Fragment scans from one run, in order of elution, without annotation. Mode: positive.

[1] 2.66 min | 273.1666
273.1642 (100), 265.8936 (8), 250.9379 (7), 233.0116 (5), 221.9478 (5), 189.0408 (6), 178.0156 (5), 162.0750 (4), 160.9904 (7), 158.9938 (5), 147.0249 (5), 131.0052 (6), 127.1090 (6), 116.0475 (6), 107.0423 (7), 105.0306 (7)

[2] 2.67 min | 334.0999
307.1421 (4), 295.0433 (4), 293.0267 (4), 289.1315 (5), 285.0633 (9), 273.0733 (4), 272.0071 (6), 268.8799 (4), 267.0610 (4), 259.8490 (4), 234.0708 (4), 226.8634 (4), 215.0265 (3), 210.8971 (5), 197.0138 (6), 185.1498 (4), 174.8801 (4), 151.0538 (5), 150.0620 (39), 149.0584 (100), 117.0013 (4), 105.0337 (18)

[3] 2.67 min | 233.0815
233.0786 (100), 225.8961 (5), 218.0674 (4), 216.0239 (4), 215.0224 (8), 209.0559 (12), 199.1454 (5), 197.0148 (11), 196.9935 (4), 182.9761 (3), 179.0010 (3), 170.9086 (3), 168.9936 (4), 163.0757 (3), 163.0121 (6), 160.9866 (6), 147.0208 (3), 127.1446 (4), 127.0907 (4), 125.0939 (4), 106.0359 (3), 105.0314 (16)

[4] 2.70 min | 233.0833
218.0727 (34), 215.0231 (100), 210.0595 (23), 209.0656 (65), 200.1867 (17), 199.0480 (13), 198.0172 (16), 197.0117 (24), 180.0000 (24), 179.0028 (14), 169.0215 (19), 163.0746 (14), 162.9423 (15), 160.9815 (19), 132.0794 (12), 125.0546 (14), 105.0324 (78), 99.9876 (16)

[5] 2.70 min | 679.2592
659.1002 (2), 623.1202 (2), 542.9404 (1), 496.5533 (2), 422.4702 (2), 367.1422 (3), 366.1407 (21), 365.1353 (100), 365.0636 (2), 364.9279 (2), 362.2167 (1), 350.8799 (2), 343.1547 (2), 339.1006 (2), 338.8580 (2), 338.1125 (10), 337.1038 (66), 320.2871 (2), 316.9530 (2), 265.8447 (2), 202.9405 (2), 165.0843 (2)

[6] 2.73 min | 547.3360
475.4092 (5), 403.0263 (7), 388.0066 (6), 369.9471 (6), 339.2206 (5), 338.1107 (28), 337.1061 (100), 337.0427 (5), 303.1861 (5), 295.0128 (7), 293.0905 (5), 288.9099 (7), 285.0685 (6), 271.0460 (7), 234.0809 (11), 233.0764 (14), 229.1236 (5), 197.0128 (5), 178.1138 (5), 177.1153 (13), 133.0870 (17), 89.0566 (18)

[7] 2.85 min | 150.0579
150.0591 (53), 128.0154 (7), 106.0328 (10), 105.0315 (100), 105.0098 (6), 99.0002 (5), 96.0479 (5), 95.0492 (7)

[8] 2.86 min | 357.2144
357.2122 (59), 355.2822 (23), 355.2012 (11), 341.1793 (10), 331.9753 (10), 317.9788 (9), 291.1948 (8), 283.0220 (8), 251.1591 (10), 250.1536 (100), 250.1198 (9), 216.1301 (9), 202.1055 (9), 184.1313 (15), 163.0736 (39), 159.0663 (7), 149.0578 (13), 143.0887 (19), 123.1146 (17), 115.0371 (7), 99.0420 (7), 84.0785 (12)

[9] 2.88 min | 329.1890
320.1788 (9), 314.0909 (8), 306.9965 (9), 291.9722 (8), 290.1043 (11), 285.0770 (11), 268.2835 (8), 263.0434 (10), 233.0387 (10), 225.0773 (9), 201.0033 (11), 186.0070 (8), 179.0002 (9), 178.8982 (10), 166.0898 (9), 159.0668 (7), 149.0585 (100), 133.0452 (7), 126.0849 (8), 125.0618 (12), 105.0319 (10), 81.0671 (10)

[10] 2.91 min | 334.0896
324.1357 (4), 322.9941 (3), 316.1185 (3), 313.9691 (4), 275.1181 (4), 273.0789 (6), 272.9186 (3), 266.1012 (4), 265.0241 (4), 264.9965 (6), 216.1201 (7), 197.0393 (5), 197.0121 (7), 190.9612 (3), 179.0038 (10), 151.1000 (4), 150.0618 (20), 150.0283 (3), 149.0573 (100), 123.1178 (6), 115.0397 (3), 105.0330 (14)

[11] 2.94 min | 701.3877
698.0651 (42), 647.0754 (47), 641.5747 (41), 624.3049 (44), 603.5621 (54), 602.2764 (58), 579.0269 (51), 554.1375 (47), 528.0151 (54), 509.6790 (54), 424.9904 (56), 407.0613 (100), 407.0086 (56), 390.8292 (49), 389.9967 (41), 361.9491 (58), 349.1128 (73), 337.1030 (61), 237.0363 (44), 163.0822 (41), 154.9323 (46), 133.0890 (63)

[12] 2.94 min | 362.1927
362.1885 (59), 347.2532 (6), 337.8894 (10), 319.7741 (12), 307.0347 (8), 263.0603 (11), 259.0745 (12), 247.0700 (12), 181.0814 (7), 167.0372 (9), 165.0822 (9), 164.0804 (42), 163.0751 (100), 163.0475 (7), 105.0330 (55), 89.0583 (8), 84.9587 (15)

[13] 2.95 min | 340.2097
338.1100 (100), 338.0689 (6), 337.9343 (3), 335.1985 (2), 329.0764 (2), 327.1802 (2), 302.8492 (2), 293.9988 (3), 283.0282 (4), 265.0131 (2), 251.1602 (3), 187.1146 (3), 163.0746 (45), 162.0603 (3), 155.1008 (7), 151.9802 (3), 134.9677 (2), 133.0852 (4), 105.0323 (26), 95.0500 (4), 90.0624 (3), 89.0563 (4)

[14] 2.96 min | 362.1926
362.1932 (36), 356.8571 (5), 319.0478 (6), 313.2178 (5), 312.9088 (5), 263.0803 (4), 250.9265 (6), 238.9959 (5), 232.9078 (4), 205.0148 (4), 189.0116 (4), 175.0411 (5), 165.0790 (6), 164.0212 (6), 163.0758 (100), 133.0888 (10), 106.0350 (8)

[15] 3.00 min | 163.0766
163.0766 (90), 139.9844 (8), 139.0506 (7), 138.9829 (6), 106.0350 (7), 105.0327 (100), 95.0535 (8), 91.0526 (5), 77.0379 (5)

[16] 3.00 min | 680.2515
643.5593 (1), 525.8684 (2), 414.0820 (2), 402.9450 (2), 396.7758 (2), 375.9741 (1), 367.1451 (4), 366.1409 (20), 365.1365 (100), 365.0291 (2), 355.0514 (1), 350.1224 (2), 339.1329 (2), 338.1061 (9), 337.1052 (51), 275.0055 (2), 243.0946 (1), 238.9996 (2), 229.8575 (2), 177.0998 (1), 156.9872 (2), 133.1050 (2)

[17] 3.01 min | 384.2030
384.2026 (100), 382.6976 (10), 373.7101 (8), 373.2214 (9), 369.1066 (10), 363.0801 (6), 360.1937 (6), 359.8889 (6), 334.1004 (23), 334.0467 (9), 326.8672 (7), 311.9899 (7), 298.9589 (5), 297.0933 (10), 277.1099 (11), 261.0636 (8), 217.0263 (7), 202.1421 (6), 183.0113 (8), 174.0738 (5), 159.0653 (9), 122.0673 (7)

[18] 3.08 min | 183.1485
183.1474 (62), 181.0350 (2), 178.9944 (2), 165.0889 (4), 161.0120 (2), 159.9664 (16), 157.1399 (3), 156.9874 (3), 156.1369 (100), 156.0808 (2), 150.0543 (3), 141.9599 (4), 127.0184 (1), 105.0369 (2), 100.9414 (2), 97.9679 (6), 85.0568 (3), 83.0830 (2), 83.0502 (3), 81.0673 (1)

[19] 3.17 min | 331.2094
331.2095 (78), 329.1940 (10), 329.1238 (2), 327.1566 (2), 315.9927 (1), 315.1158 (2), 309.0262 (2), 299.1872 (1), 298.6884 (2), 267.0423 (2), 260.1133 (1), 242.0088 (2), 239.8852 (1), 227.0354 (1), 218.0228 (1), 201.0593 (1), 197.0146 (2), 151.1112 (2), 150.0611 (7), 149.0589 (100), 149.0305 (5), 105.0327 (7)

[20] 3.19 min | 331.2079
331.2094 (59), 329.6842 (1), 329.1904 (5), 306.0340 (2), 304.3072 (2), 301.1259 (2), 288.9659 (2), 286.9042 (3), 282.0838 (6), 269.0494 (2), 243.9996 (3), 233.9017 (3), 197.0111 (3), 181.7845 (2), 179.0032 (1), 178.9837 (2), 173.0409 (3), 151.0879 (2), 150.0599 (6), 149.0585 (100), 105.0319 (14), 81.0677 (2)

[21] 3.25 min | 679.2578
638.2326 (2), 630.0017 (2), 617.9458 (2), 616.9917 (2), 485.0817 (2), 443.2170 (2), 435.0416 (2), 405.0369 (1), 391.0925 (2), 368.1395 (2), 367.1465 (2), 367.1076 (2), 366.1389 (18), 365.1355 (100), 361.3494 (2), 351.9700 (2), 338.1060 (6), 337.7603 (2), 337.1046 (46), 332.8517 (3), 283.1467 (2), 143.0894 (2)

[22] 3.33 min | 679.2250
638.0411 (2), 590.4569 (2), 517.3666 (2), 461.1332 (2), 424.9957 (2), 420.4118 (2), 414.9634 (2), 394.4273 (2), 366.2778 (2), 366.1401 (20), 366.0946 (3), 365.1369 (100), 365.0685 (3), 348.8005 (2), 342.8537 (2), 338.8674 (2), 338.1108 (8), 337.1052 (56), 337.0388 (6), 239.0516 (2), 224.9245 (2), 209.0413 (2)

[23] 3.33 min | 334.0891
325.0336 (2), 323.0792 (2), 313.0746 (2), 286.0732 (2), 286.0448 (2), 285.0387 (2), 267.0584 (2), 249.9020 (3), 248.9487 (2), 245.9332 (2), 245.1510 (2), 216.1313 (2), 197.0190 (2), 179.0059 (3), 173.9129 (3), 151.0672 (2), 150.0607 (18), 149.0583 (100), 123.1147 (2), 105.0335 (7), 103.0942 (2), 89.0599 (2)

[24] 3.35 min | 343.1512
341.2743 (5), 321.1733 (4), 305.0067 (2), 301.0730 (2), 258.0018 (2), 246.9148 (3), 232.9734 (4), 217.0360 (2), 207.0422 (2), 204.9091 (3), 197.0078 (4), 189.1273 (2), 188.0045 (3), 176.8958 (3), 165.0877 (3), 164.0782 (16), 163.0742 (100), 129.0892 (3), 106.0354 (7), 105.0317 (23), 96.0507 (3), 91.0555 (3)

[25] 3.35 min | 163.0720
163.0746 (100), 149.0684 (9), 144.9890 (5), 137.0536 (10), 135.9471 (5), 118.0269 (12), 105.0305 (73)

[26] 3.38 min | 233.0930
230.0343 (30), 217.0354 (38), 215.0220 (72), 209.0616 (38), 199.0495 (32), 196.8916 (28), 191.0184 (23), 189.0069 (26), 185.0615 (26), 179.0053 (55), 173.9255 (34), 160.9318 (30), 105.0334 (100), 102.9692 (42), 98.9863 (28), 81.0631 (33)

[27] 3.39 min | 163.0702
151.0652 (18), 149.0647 (7), 139.9799 (5), 139.0202 (10), 138.9816 (8), 119.9537 (8), 112.0294 (9), 111.0426 (10), 107.0516 (5), 105.0314 (100), 89.0633 (6)

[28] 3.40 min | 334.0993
334.0961 (15), 321.0955 (3), 306.0820 (3), 278.0824 (4), 272.1265 (2), 254.0693 (3), 215.0212 (6), 214.9270 (3), 201.0068 (2), 197.0123 (4), 194.9922 (2), 191.9705 (3), 186.9773 (2), 173.0917 (2), 169.0527 (3), 150.0618 (11), 149.0577 (100), 105.0324 (9), 105.0018 (2), 102.0939 (2), 84.9604 (2), 77.0348 (2)

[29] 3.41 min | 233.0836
227.0043 (9), 225.0426 (11), 222.0776 (17), 218.0683 (52), 215.0134 (15), 213.0169 (10), 211.9963 (9), 209.0654 (100), 208.9551 (14), 207.0618 (12), 201.1004 (18), 197.0111 (13), 188.9238 (12), 179.1068 (16), 179.0024 (27), 170.0144 (11), 168.9156 (12), 154.9402 (9), 105.0312 (42), 101.0229 (11)

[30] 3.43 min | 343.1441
326.8786 (1), 320.9852 (1), 313.0394 (2), 308.0119 (2), 298.8339 (1), 295.0511 (2), 285.0760 (2), 284.0271 (1), 283.0323 (2), 258.0761 (1), 247.0688 (1), 245.1482 (2), 238.9970 (2), 238.9285 (1), 233.0971 (2), 164.0772 (11), 163.0745 (100), 155.0853 (2), 150.9826 (1), 149.0596 (2), 106.0351 (3), 105.0322 (28)

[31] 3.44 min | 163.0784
163.0753 (100), 152.9845 (8), 134.0960 (5), 128.1684 (5), 118.9740 (10), 105.0323 (25), 93.0376 (7)

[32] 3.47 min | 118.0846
118.1252 (10), 118.0848 (100), 118.0623 (11), 117.9598 (12)

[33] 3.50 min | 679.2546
675.2253 (2), 624.8964 (2), 581.2046 (2), 570.5277 (1), 517.9763 (2), 506.9341 (2), 500.0167 (2), 449.9927 (1), 391.0890 (3), 377.3791 (1), 367.1490 (4), 366.1410 (33), 366.0814 (2), 365.1338 (100), 365.0791 (5), 339.1089 (2), 338.1095 (14), 337.1030 (53), 337.0433 (3), 257.9367 (2), 197.0087 (2), 172.9558 (1)

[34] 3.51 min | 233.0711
221.0324 (19), 215.0230 (49), 215.0006 (12), 209.0617 (16), 197.0540 (19), 197.0118 (31), 191.0200 (22), 177.0012 (10), 163.0044 (15), 118.0041 (14), 105.0316 (100), 81.0703 (12)

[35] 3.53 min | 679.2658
604.6677 (2), 604.0582 (2), 595.3214 (2), 586.0111 (2), 568.0230 (2), 557.9881 (3), 531.9121 (2), 498.9548 (2), 485.5345 (2), 367.1494 (5), 366.1417 (25), 365.1355 (100), 355.3292 (2), 354.8489 (2), 339.1109 (3), 338.8232 (2), 338.1078 (7), 337.1029 (72), 336.9974 (2), 313.9487 (2), 243.0932 (3), 185.0245 (2)

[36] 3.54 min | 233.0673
227.9633 (17), 215.0248 (56), 209.0542 (23), 204.9874 (29), 197.9960 (20), 195.0465 (21), 192.0386 (12), 179.0060 (20), 166.0670 (14), 163.0546 (19), 160.9923 (38), 136.9269 (14), 105.0328 (100)

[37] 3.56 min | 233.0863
218.0658 (41), 217.0281 (29), 216.0260 (32), 215.0205 (58), 214.9936 (32), 209.0657 (77), 206.0170 (48), 201.9301 (42), 201.0077 (26), 200.7774 (39), 197.0140 (46), 190.9574 (45), 190.0590 (32), 189.0716 (26), 179.0040 (26), 176.0716 (28), 169.9983 (29), 152.9392 (28), 112.9695 (42), 105.0322 (100), 95.0521 (46), 77.0325 (35)

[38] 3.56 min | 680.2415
677.3133 (3), 635.0829 (2), 629.0452 (2), 593.9789 (2), 512.6780 (4), 500.9193 (2), 486.4024 (2), 431.9428 (2), 391.8667 (3), 366.1400 (16), 365.1338 (100), 365.0168 (2), 339.1212 (3), 339.0863 (2), 338.1032 (11), 337.1030 (60), 333.8794 (2), 301.1254 (2), 215.0192 (2), 198.0134 (2), 174.0318 (2), 154.9349 (2)

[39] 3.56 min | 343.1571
341.2638 (2), 318.7507 (2), 312.1294 (3), 309.0295 (2), 297.0587 (2), 285.8918 (1), 284.1035 (1), 284.0319 (2), 273.0284 (1), 237.0407 (2), 197.0657 (1), 197.0099 (1), 169.9916 (2), 169.0955 (3), 164.9295 (2), 164.0764 (14), 163.0749 (100), 150.9403 (1), 147.1161 (2), 106.9902 (1), 106.0365 (1), 105.0319 (29)

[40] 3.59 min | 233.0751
233.0777 (100), 215.0200 (14), 209.0673 (5), 204.9869 (2), 204.0579 (2), 197.0106 (5), 194.0298 (2), 193.9195 (3), 191.0695 (3), 180.0107 (2), 179.0035 (4), 170.0162 (2), 167.9555 (5), 154.9433 (3), 146.9774 (4), 120.9890 (3), 105.0319 (13), 99.9866 (3)

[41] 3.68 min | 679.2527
668.8876 (3), 618.9163 (2), 608.4615 (4), 594.0125 (2), 578.0734 (2), 542.9349 (4), 519.8639 (2), 409.0671 (2), 387.0043 (2), 367.1463 (3), 366.1365 (22), 366.0203 (2), 365.1356 (100), 364.4140 (3), 338.1104 (22), 337.1039 (83), 336.0781 (2), 306.2125 (2), 295.8652 (3), 250.8996 (3), 181.9958 (3), 149.0577 (2)

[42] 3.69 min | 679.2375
657.0215 (2), 652.9501 (2), 638.9063 (2), 578.5751 (2), 548.9960 (2), 533.9921 (2), 384.2401 (2), 368.1292 (2), 367.1323 (2), 366.2269 (2), 366.1379 (21), 365.9644 (3), 365.2411 (3), 365.1346 (100), 365.0845 (3), 364.3541 (1), 339.1128 (3), 338.1086 (18), 337.1048 (52), 285.0605 (1), 281.0509 (1), 235.1301 (2)

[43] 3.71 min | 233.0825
221.0700 (39), 218.0686 (26), 215.1254 (24), 215.0185 (73), 211.9385 (30), 210.0720 (30), 209.0655 (100), 209.0329 (27), 204.9166 (25), 197.0032 (25), 191.9614 (19), 191.0255 (46), 179.0009 (43), 170.0057 (38), 163.0690 (26), 160.9942 (29), 150.9827 (21), 150.9498 (24), 137.0583 (24), 105.0281 (21), 79.9885 (24)

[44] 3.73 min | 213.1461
213.1447 (100), 195.1008 (7), 194.1519 (10), 194.1144 (9), 194.0439 (11), 186.9281 (13), 162.0110 (7), 150.0602 (24), 149.9328 (7), 149.0591 (15), 144.0016 (5), 130.9678 (7), 125.9821 (10), 119.0069 (10), 105.0277 (12)

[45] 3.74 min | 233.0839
228.8578 (16), 218.0546 (29), 215.0197 (38), 209.0612 (54), 205.0618 (22), 205.0314 (22), 202.0714 (27), 200.0680 (37), 199.1287 (27), 198.0117 (23), 197.0143 (59), 179.0028 (42), 176.0457 (29), 160.9879 (21), 151.0520 (34), 118.0164 (33), 115.0065 (33), 112.0471 (22), 105.0327 (100), 104.9391 (21)

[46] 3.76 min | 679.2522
528.7496 (1), 495.2316 (2), 469.0562 (2), 462.4893 (2), 443.8926 (2), 443.7965 (1), 424.2956 (2), 417.1310 (2), 405.8313 (1), 390.9622 (1), 372.4378 (2), 368.1365 (2), 367.1303 (2), 366.1379 (17), 365.1360 (100), 365.0435 (1), 364.8720 (2), 338.1085 (6), 337.1041 (38), 313.8988 (2), 125.0942 (2), 113.0291 (1)

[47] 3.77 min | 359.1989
359.1937 (9), 343.0561 (7), 335.3644 (8), 319.8834 (6), 305.9259 (8), 286.0647 (7), 264.9979 (7), 264.1118 (11), 247.0045 (9), 241.1426 (7), 202.0960 (10), 198.9911 (8), 178.9736 (8), 173.0566 (6), 164.0779 (6), 163.0755 (100), 151.1504 (7), 149.0609 (7), 136.9392 (9), 105.0326 (23), 105.0084 (6), 99.0443 (6)

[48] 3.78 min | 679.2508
677.0245 (2), 644.8903 (2), 618.2907 (2), 606.0348 (2), 592.0195 (2), 513.9145 (2), 493.0160 (2), 484.3993 (2), 473.5378 (2), 468.9208 (2), 367.1460 (7), 366.1386 (18), 366.1020 (2), 365.1335 (100), 365.0697 (3), 365.0346 (4), 339.0992 (2), 338.1042 (8), 338.0691 (2), 337.1054 (58), 337.0568 (3), 184.9855 (2)

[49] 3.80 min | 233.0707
215.0375 (38), 215.0175 (30), 199.0473 (21), 197.0062 (29), 196.9687 (18), 192.8872 (24), 190.9638 (25), 186.0169 (24), 179.0013 (87), 105.0332 (100)

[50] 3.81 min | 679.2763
570.6328 (2), 516.4762 (2), 500.7812 (2), 494.0555 (2), 482.5276 (2), 420.0187 (2), 396.3449 (2), 386.7526 (2), 367.1370 (3), 366.1364 (16), 365.1900 (2), 365.1359 (100), 339.1104 (3), 338.1038 (7), 337.1045 (54), 337.0646 (4), 332.9662 (2), 312.0188 (2), 245.0682 (2), 185.0715 (2), 165.0807 (2), 105.0246 (2)

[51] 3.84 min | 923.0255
923.0120 (100), 920.3707 (5), 790.9878 (8), 789.9880 (57), 731.0598 (5), 677.9745 (38), 565.9549 (14), 453.9533 (9), 433.9423 (5), 321.9323 (23), 320.9267 (5), 319.9300 (5), 299.9288 (6), 268.9236 (5), 256.9715 (5), 254.0410 (4), 248.9164 (7), 247.9296 (24), 238.9525 (5), 229.9229 (11), 185.9486 (4), 175.9869 (9)

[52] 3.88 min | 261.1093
261.1115 (100), 254.9976 (5), 237.0506 (6), 222.1501 (8), 201.1203 (6), 193.1357 (9), 179.0568 (5), 133.0191 (5), 132.0750 (9), 131.0870 (6), 94.8975 (5)

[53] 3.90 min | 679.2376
672.0541 (2), 615.9670 (2), 600.9902 (2), 555.1321 (2), 502.8566 (2), 498.1237 (2), 451.9279 (2), 370.9439 (2), 367.1308 (3), 366.1394 (26), 365.1359 (100), 365.0739 (4), 338.1069 (16), 337.1042 (46), 326.8435 (2), 285.0582 (2), 267.0571 (2), 227.0742 (2), 183.0981 (2), 172.9910 (2), 154.2018 (2), 131.0811 (2)

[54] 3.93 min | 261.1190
249.0533 (76), 239.1099 (43), 224.0691 (100), 203.9056 (46), 179.0373 (54), 136.9332 (81), 130.9997 (70)

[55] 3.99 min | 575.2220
553.5098 (7), 545.0622 (6), 534.9362 (11), 505.0773 (8), 496.2590 (8), 435.0753 (8), 420.4915 (6), 411.0626 (6), 400.0295 (6), 365.1383 (45), 365.0634 (9), 338.8278 (6), 338.1135 (9), 337.1034 (100), 315.0141 (5), 262.1166 (5), 261.1122 (46), 260.8663 (5), 233.0799 (14), 192.8889 (11), 174.0341 (6), 140.1417 (5)

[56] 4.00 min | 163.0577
149.0414 (29), 139.9815 (50), 134.0594 (24), 105.0312 (100), 95.0493 (14)

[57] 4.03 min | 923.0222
923.0124 (100), 808.0026 (9), 790.9916 (11), 789.9924 (59), 678.9827 (18), 677.9748 (39), 586.9617 (6), 565.9600 (26), 545.9533 (10), 454.9362 (7), 453.9521 (9), 433.9444 (9), 431.9460 (9), 342.9189 (9), 321.9238 (15), 319.9328 (10), 299.9283 (6), 259.9330 (6), 250.9139 (8), 247.9295 (20), 246.9209 (9), 185.9424 (6)

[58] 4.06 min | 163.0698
105.0316 (100), 91.0525 (13), 85.0044 (10), 82.0910 (13)

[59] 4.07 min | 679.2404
636.4225 (2), 597.9745 (3), 579.2206 (2), 560.4421 (2), 558.0430 (2), 534.8116 (1), 419.2262 (1), 388.0397 (1), 374.3011 (2), 367.1405 (9), 366.1384 (24), 365.1350 (100), 365.0680 (2), 363.0250 (2), 355.1193 (2), 339.1148 (3), 338.1093 (15), 338.0317 (2), 337.1050 (39), 197.1375 (2), 163.0743 (2), 132.0430 (2)

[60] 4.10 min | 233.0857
215.0207 (100), 214.1557 (34), 211.9771 (39), 209.0614 (70), 208.7785 (66), 199.0085 (34), 197.0155 (100), 179.0035 (64), 170.9195 (45), 160.9780 (43), 159.0465 (38), 105.0316 (68), 104.9706 (41)

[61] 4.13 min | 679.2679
558.8824 (3), 531.3152 (3), 513.0572 (2), 399.9322 (3), 387.0041 (2), 368.1447 (2), 367.1419 (3), 366.1365 (21), 365.1360 (100), 353.0184 (2), 339.1094 (2), 338.1083 (13), 337.1060 (59), 334.8940 (2), 325.0592 (2), 317.6960 (2), 287.0568 (2), 256.9661 (2), 232.0616 (2), 192.8843 (2), 158.9561 (2), 149.0591 (2)

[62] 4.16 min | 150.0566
140.9489 (10), 132.0028 (12), 126.9957 (9), 106.0360 (16), 105.0331 (100), 77.0371 (10)

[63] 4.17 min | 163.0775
163.0739 (100), 143.9962 (7), 138.0473 (11), 135.0775 (9), 129.0628 (9), 105.0336 (72), 84.9577 (7)

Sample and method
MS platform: maXis
Sample: run type: blank
Project: Danone fermentation study
Tags: fecal, fermentation, fermented foods
Accession: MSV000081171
